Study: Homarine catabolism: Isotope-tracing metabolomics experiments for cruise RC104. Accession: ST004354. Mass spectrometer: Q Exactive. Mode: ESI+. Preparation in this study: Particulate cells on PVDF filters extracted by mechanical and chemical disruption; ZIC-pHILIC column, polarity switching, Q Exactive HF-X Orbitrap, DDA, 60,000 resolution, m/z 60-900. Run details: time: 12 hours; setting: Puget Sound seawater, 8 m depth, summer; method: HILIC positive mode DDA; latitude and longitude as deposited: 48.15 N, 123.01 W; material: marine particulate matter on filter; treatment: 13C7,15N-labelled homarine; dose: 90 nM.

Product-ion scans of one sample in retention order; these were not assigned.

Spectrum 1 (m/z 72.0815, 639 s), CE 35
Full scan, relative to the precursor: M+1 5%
mass:
55.0551 56.0503 57.0581 72.0815
norm. int.:
17 1 6 100

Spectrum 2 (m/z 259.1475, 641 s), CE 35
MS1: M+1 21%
mass:
59.9989 108.8623 184.0846 226.9087 226.9226
norm. int.:
71 63 82 71 100

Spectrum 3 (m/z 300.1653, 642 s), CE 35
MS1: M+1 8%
mass:
66.0159 84.0422 93.0554 160.1840 184.2323 219.0655 219.0777 300.1637
norm. int.:
35 43 45 41 42 100 75 94

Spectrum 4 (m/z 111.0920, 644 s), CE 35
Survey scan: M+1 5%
mass:
70.0659 111.0921
norm. int.:
16 100

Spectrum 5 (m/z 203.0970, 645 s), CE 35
mass:
70.0658 128.0650 157.0916 161.0961 203.0970
norm. int.:
2 4 100 2 99

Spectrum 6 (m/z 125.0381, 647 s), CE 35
mass:
97.0767 100.0250 102.0224 111.0738 118.0353 120.0147 120.0328 125.0382
norm. int.:
21 12 100 6 9 16 76 10

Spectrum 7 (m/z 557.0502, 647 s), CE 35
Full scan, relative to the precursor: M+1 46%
mass:
53.0791 81.9339 95.8873 101.1008 118.9452 190.8855 199.9193 276.3026 280.7767 520.1778
norm. int.:
85 78 77 75 82 94 79 98 86 100

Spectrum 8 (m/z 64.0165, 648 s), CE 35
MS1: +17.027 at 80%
mass:
50.1060 52.6274 57.2768 64.0187
norm. int.:
60 63 63 100

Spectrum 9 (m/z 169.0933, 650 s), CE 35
mass:
75.0763 89.0425 104.0743 122.0847 124.0065 151.0828 169.0934
norm. int.:
3 3 100 66 14 36 44

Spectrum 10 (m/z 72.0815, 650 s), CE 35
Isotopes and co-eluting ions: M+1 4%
mass:
55.0551 56.0502 57.0582 72.0815
norm. int.:
18 1 6 100

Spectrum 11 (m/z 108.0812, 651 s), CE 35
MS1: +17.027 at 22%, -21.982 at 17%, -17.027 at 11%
mass:
70.0660 96.9158 108.0812
norm. int.:
6 2 100

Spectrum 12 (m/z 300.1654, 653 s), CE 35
mass:
54.2332 63.2184 64.3162 69.5525 72.5294 72.5318 75.6490 75.8159 81.8090 102.0150 114.3704 137.3105 168.4625 171.7225 183.7921
norm. int.:
74 71 83 75 78 100 80 76 73 80 81 83 72 80 88

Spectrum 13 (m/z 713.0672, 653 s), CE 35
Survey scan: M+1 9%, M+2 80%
mass:
71.0379 73.0349 88.0643 90.0613 177.0437 179.0408 181.0379 230.0469 232.0445 234.0419 283.0500 285.0471 287.0441 289.0413 301.9769 336.0535 338.0505 340.0477 342.0448 391.0545 393.0504 444.0557
norm. int.:
22 6 49 15 89 100 20 3 9 4 40 85 54 7 8 20 92 76 15 9 8 3

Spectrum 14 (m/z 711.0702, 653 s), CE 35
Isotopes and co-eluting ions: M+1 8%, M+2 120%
mass:
71.0378 73.0347 88.0642 90.0612 105.0904 124.0405 177.0437 179.0407 181.0376 230.0467 232.0437 234.0421 283.0501 285.0471 287.0443 336.0529 338.0503 340.0474 391.0533 393.0503 444.0569 446.0529
norm. int.:
16 4 46 10 5 3 100 78 6 7 6 3 61 73 20 50 91 37 13 4 4 3

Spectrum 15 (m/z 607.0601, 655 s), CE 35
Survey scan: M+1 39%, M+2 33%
mass:
58.9334 71.0378 88.0642 90.0612 126.9158 166.8653 177.0434 179.0406 181.0377 208.8315 274.1198 282.7901 283.0500 285.0468 287.0439 289.0415 336.0530 338.0497 339.9476 340.0474 342.0453 571.9291
norm. int.:
8 22 54 25 9 9 55 100 27 8 9 9 18 72 43 11 14 69 9 69 16 9

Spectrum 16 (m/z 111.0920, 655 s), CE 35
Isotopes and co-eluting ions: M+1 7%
mass:
70.0659 111.0921
norm. int.:
16 100

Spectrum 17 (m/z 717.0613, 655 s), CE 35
mass:
71.0378 73.0349 88.0643 90.0613 105.0906 177.0436 179.0407 181.0378 183.0350 232.0442 234.0411 283.0504 285.0472 287.0442 289.0415 291.0384 338.0507 340.0476 342.0448 344.0418 393.0496 529.9934
norm. int.:
14 9 39 27 4 35 100 53 7 5 5 9 53 74 38 7 32 79 62 18 4 3

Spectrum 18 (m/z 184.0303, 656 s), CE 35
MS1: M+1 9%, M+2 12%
mass:
60.9512 72.0816 96.0815 98.0969 111.0750 119.9880 137.1039 137.9984 143.0038 161.0143 165.9329 184.0304
norm. int.:
4 3 5 7 3 47 5 100 13 21 3 5

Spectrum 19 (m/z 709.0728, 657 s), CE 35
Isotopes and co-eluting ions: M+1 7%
mass:
64.0359 64.0485 71.0378 88.0642 90.0612 105.0906 124.0407 177.0436 179.0407 194.0702 221.9877 221.9984 229.7482 230.0473 232.0437 283.0500 285.0468 336.0532 338.0503 389.0561 391.0541 654.3982
norm. int.:
2 2 17 36 5 5 3 100 28 2 2 3 2 6 3 68 44 65 58 4 4 2

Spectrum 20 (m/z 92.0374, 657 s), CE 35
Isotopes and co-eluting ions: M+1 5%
mass:
52.0190 65.0268 79.0922 92.0375
norm. int.:
100 21 8 15

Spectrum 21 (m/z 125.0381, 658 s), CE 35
mass:
66.0136 97.0767 100.0249 102.0224 118.0354 120.0146 120.0328 125.0381
norm. int.:
5 18 20 100 14 9 65 12

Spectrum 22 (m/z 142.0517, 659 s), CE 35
mass:
59.9550 84.9568 89.0638 96.0531 118.9914 137.0021 140.1058
norm. int.:
23 20 18 40 32 100 21

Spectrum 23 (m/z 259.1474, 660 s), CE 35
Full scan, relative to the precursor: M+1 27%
mass:
63.9746 72.0895 84.0450 116.1197 184.0844 185.0925 212.0790 213.0869 214.7686 217.1589 219.0738 223.1073 244.1054
norm. int.:
9 10 19 9 100 35 20 35 9 12 9 13 95

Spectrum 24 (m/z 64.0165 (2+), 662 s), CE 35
mass:
55.1748 57.2456 59.5128 62.3319 64.0189 68.5848 69.5771 72.5186 74.4484 79.0527 91.7686 94.0773 98.0028 105.0878
norm. int.:
76 78 79 71 92 79 100 85 86 80 80 95 79 86

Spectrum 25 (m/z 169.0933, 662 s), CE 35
mass:
75.0764 89.0425 104.0744 122.0848 124.0066 136.0509 151.0829 169.0934
norm. int.:
3 3 100 68 12 2 38 42

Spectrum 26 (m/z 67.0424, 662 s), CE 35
mass:
51.8248 56.0611 58.1263
norm. int.:
100 92 96

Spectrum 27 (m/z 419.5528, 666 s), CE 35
mass:
63.9509 81.9037 91.9625 124.1216 137.1159 307.1404 344.1265 379.1404 401.7572
norm. int.:
75 82 81 89 83 90 100 88 85

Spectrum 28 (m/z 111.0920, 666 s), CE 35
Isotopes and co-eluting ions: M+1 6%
mass:
70.0659 111.0921
norm. int.:
16 100

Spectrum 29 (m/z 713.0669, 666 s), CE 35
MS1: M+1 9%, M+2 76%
mass:
69.8918 71.0378 73.0349 88.0643 90.0612 105.0905 177.0436 179.0406 181.0378 232.0438 234.0403 283.0500 285.0470 287.0441 289.0414 336.0534 338.0503 340.0475 342.0439 391.0532 393.0516 454.1165
norm. int.:
3 18 6 49 18 3 98 100 23 7 3 34 92 48 7 25 92 68 15 8 5 3

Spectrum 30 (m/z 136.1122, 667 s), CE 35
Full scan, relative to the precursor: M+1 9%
mass:
121.0890 136.1123
norm. int.:
2 100

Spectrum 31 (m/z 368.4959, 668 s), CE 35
mass:
66.9408 78.9178 95.0256 128.8581 171.8188 230.9737 272.8712
norm. int.:
82 82 79 80 85 97 100

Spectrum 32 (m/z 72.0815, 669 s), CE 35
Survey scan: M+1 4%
mass:
53.0394 55.0551 57.0581 72.0815
norm. int.:
1 20 7 100

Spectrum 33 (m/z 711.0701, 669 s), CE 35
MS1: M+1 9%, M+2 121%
mass:
71.0378 73.0348 88.0642 90.0613 105.0905 109.9667 117.0527 177.0436 179.0408 181.0379 188.1746 230.0472 232.0447 283.0500 285.0470 287.0441 336.0534 338.0505 340.0478 391.0543 444.0558 519.1758
norm. int.:
17 3 48 10 3 2 3 100 76 7 3 4 7 56 72 22 46 91 31 8 4 3

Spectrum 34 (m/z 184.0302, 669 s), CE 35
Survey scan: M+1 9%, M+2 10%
mass:
60.9514 86.0971 98.0969 101.9504 101.9775 111.0749 119.9880 137.1036 137.9984 139.1231 143.0037 155.9820 161.0144 167.1371 184.0302
norm. int.:
4 3 4 2 3 2 48 7 100 3 10 2 21 3 3

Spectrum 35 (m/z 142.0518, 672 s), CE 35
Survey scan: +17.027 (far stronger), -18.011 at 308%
mass:
54.9953 59.9549 65.9439 67.8861 72.0257 96.0531 100.0873 118.9916 136.0011 137.0018 137.9984
norm. int.:
11 20 11 11 12 16 11 43 16 100 12

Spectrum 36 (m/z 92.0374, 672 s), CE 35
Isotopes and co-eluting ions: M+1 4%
mass:
52.0191 65.0268 66.0220 73.9400 80.9896 83.0927 92.0375
norm. int.:
100 12 10 9 9 8 11

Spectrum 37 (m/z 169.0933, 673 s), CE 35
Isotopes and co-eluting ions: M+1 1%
mass:
74.9316 75.0762 89.0423 104.0743 105.9961 122.0847 124.0065 151.0827 151.9786 169.0933
norm. int.:
5 3 3 100 2 65 34 40 5 45

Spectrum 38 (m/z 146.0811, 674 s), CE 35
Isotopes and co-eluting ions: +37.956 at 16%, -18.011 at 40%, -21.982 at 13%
mass:
63.9096 66.0657 66.8867 82.0659 82.1132 83.1106 87.0449 100.0762 102.0555 104.9083 109.9651 133.8833 146.0816
norm. int.:
23 24 25 40 26 27 64 61 63 54 28 24 100

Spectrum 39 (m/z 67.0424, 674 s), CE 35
mass:
57.3584 57.5548
norm. int.:
100 92

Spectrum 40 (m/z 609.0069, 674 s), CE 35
mass:
54.9576 72.0816 177.0440 179.0405 287.0444 301.9997 340.0465 340.9399 383.2767 442.3185 546.7817
norm. int.:
26 24 26 49 35 100 24 23 24 22 26

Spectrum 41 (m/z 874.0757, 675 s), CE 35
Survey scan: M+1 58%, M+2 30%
mass:
82.0335 90.0314 95.8733 158.1504 177.0438 179.0409 285.0475 296.1416 329.7394 336.0512 338.0501 340.0475 359.3917 473.6828 571.9807 687.0316
norm. int.:
34 35 48 38 94 69 55 47 37 38 100 81 39 42 38 41

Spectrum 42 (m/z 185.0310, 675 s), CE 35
mass:
74.9316 110.0298 119.9882 120.9885 122.8671 128.1401 137.9986 138.9992 139.1120
norm. int.:
100 11 19 21 11 13 37 45 16

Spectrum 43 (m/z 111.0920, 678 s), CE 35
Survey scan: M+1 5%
mass:
70.0659 111.0921
norm. int.:
16 100

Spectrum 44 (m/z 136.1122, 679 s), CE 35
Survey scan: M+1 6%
mass:
121.0889 136.1123
norm. int.:
2 100

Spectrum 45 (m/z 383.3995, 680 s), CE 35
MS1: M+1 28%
mass:
51.0308 104.1075 104.8811 193.1336 203.0525 216.8283 216.8420 270.2044 274.2487 301.9973
norm. int.:
19 25 20 47 30 72 100 24 24 35

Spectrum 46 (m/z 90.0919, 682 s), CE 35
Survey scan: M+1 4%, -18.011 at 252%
mass:
55.0551 72.0816 73.0656 90.0920
norm. int.:
48 30 100 46

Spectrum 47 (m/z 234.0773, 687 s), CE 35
mass:
58.0660 105.1393 112.0735 120.0590 141.8777 144.9933 162.9290 178.1228 188.0379 192.9539 207.9871 210.9444 210.9647 211.0538 215.9161 215.9290 218.1546 228.9539 234.0778
norm. int.:
9 8 18 7 8 79 10 22 30 8 8 7 35 32 46 21 14 31 100

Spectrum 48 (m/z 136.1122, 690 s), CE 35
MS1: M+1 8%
mass:
121.0889 136.1122
norm. int.:
2 100

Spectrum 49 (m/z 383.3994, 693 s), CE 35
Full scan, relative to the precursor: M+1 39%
mass:
76.9044 92.9771 104.1075 193.1333 204.8408 216.8570 293.1445 327.9770
norm. int.:
15 11 22 15 14 100 14 14

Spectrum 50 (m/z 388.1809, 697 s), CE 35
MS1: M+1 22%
mass:
73.0256 108.8907 164.9280 209.2208 215.0718 215.0849 268.9090 294.8882 301.9758 318.8510 338.8786 345.9736 350.8841 383.4579
norm. int.:
12 11 10 10 100 25 29 26 23 11 15 19 13 14

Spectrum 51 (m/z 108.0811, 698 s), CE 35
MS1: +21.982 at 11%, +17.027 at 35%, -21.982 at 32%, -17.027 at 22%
mass:
77.9471 94.0529 96.9165 105.0353 108.0813
norm. int.:
1 1 1 1 100

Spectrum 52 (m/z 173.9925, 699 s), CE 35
mass:
68.9759 70.0659 84.1056 114.0552 132.9292 132.9661 148.9442 150.9397 150.9767 152.9730 168.9425 168.9499 168.9871 173.9931
norm. int.:
10 17 11 27 13 30 12 27 100 10 41 20 30 12

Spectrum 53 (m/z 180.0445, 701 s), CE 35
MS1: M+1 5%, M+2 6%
mass:
51.9844 56.0519 56.9656 57.9485 64.0302 76.9038 97.9918 116.0023 118.0584 134.0127 140.0106 152.0232 153.0099 156.9339 156.9813 157.0288 174.9847 174.9920
norm. int.:
3 3 100 3 3 3 33 79 6 98 3 18 5 3 4 10 6 8

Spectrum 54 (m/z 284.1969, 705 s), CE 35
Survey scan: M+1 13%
mass:
72.0986 128.9534 139.0313 144.9276 152.8057 217.8220 239.1387 243.0139 261.0242 279.0355
norm. int.:
19 19 15 17 16 100 51 16 55 32

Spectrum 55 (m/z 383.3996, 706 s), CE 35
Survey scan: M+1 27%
mass:
53.0427 57.0252 62.9636 63.9935 186.0760 193.1346 210.9476 226.9543 339.1697
norm. int.:
54 69 65 54 57 100 62 59 60

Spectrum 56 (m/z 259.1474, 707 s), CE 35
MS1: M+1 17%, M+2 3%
mass:
56.0382 72.0824 104.1074 105.1108 115.0774 125.0002 171.1166 180.9335 189.9693 212.9759 213.9362 231.1748 235.9925
norm. int.:
11 15 58 100 14 16 12 11 13 72 11 15 62

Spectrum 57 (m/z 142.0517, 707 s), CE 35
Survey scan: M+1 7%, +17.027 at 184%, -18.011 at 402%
mass:
64.9665 71.9952 86.0079 93.8761 96.0529 104.1081 116.9411 118.9676 137.0019
norm. int.:
52 50 51 49 96 51 46 100 57

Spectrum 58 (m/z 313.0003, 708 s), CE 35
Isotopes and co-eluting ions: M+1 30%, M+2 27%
mass:
63.9587 91.0548 105.0421 128.9537 136.0464 149.0237 176.0260 193.1340 199.0828 204.9022 212.0613 220.7482 220.7613 222.9122 238.2486 265.0300 278.3321 286.9065 286.9233 289.9397 304.8579 304.9172
norm. int.:
10 100 11 71 9 29 17 20 10 15 13 24 21 17 10 16 9 36 12 12 17 26

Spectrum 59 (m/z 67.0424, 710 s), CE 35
mass:
55.3229 57.6219 61.4544
norm. int.:
94 81 100

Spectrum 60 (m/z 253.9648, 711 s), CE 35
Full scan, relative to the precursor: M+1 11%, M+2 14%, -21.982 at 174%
mass:
57.0029 73.9393 84.8652 86.1230 101.9967 212.9386 215.8078 215.8203 230.9492 248.9408 253.9649
norm. int.:
4 4 4 4 4 78 41 10 100 9 16

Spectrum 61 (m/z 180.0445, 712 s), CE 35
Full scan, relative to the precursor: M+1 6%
mass:
56.9656 74.9760 97.9918 116.0022 116.0979 134.0126 139.0181 146.1379 152.0232 157.0287 174.9436 174.9843 174.9920
norm. int.:
100 3 31 81 3 92 7 3 20 11 4 3 7

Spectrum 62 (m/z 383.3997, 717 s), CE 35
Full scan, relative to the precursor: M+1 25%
mass:
167.1403 171.8964 182.1732 193.1336 222.7802 256.9330 342.9703
norm. int.:
46 45 50 100 53 63 52

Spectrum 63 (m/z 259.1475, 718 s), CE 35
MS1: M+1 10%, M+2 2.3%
mass:
83.0863 96.1041 140.9621 212.9766 217.1590 219.2363 235.9928
norm. int.:
17 15 15 100 17 19 73
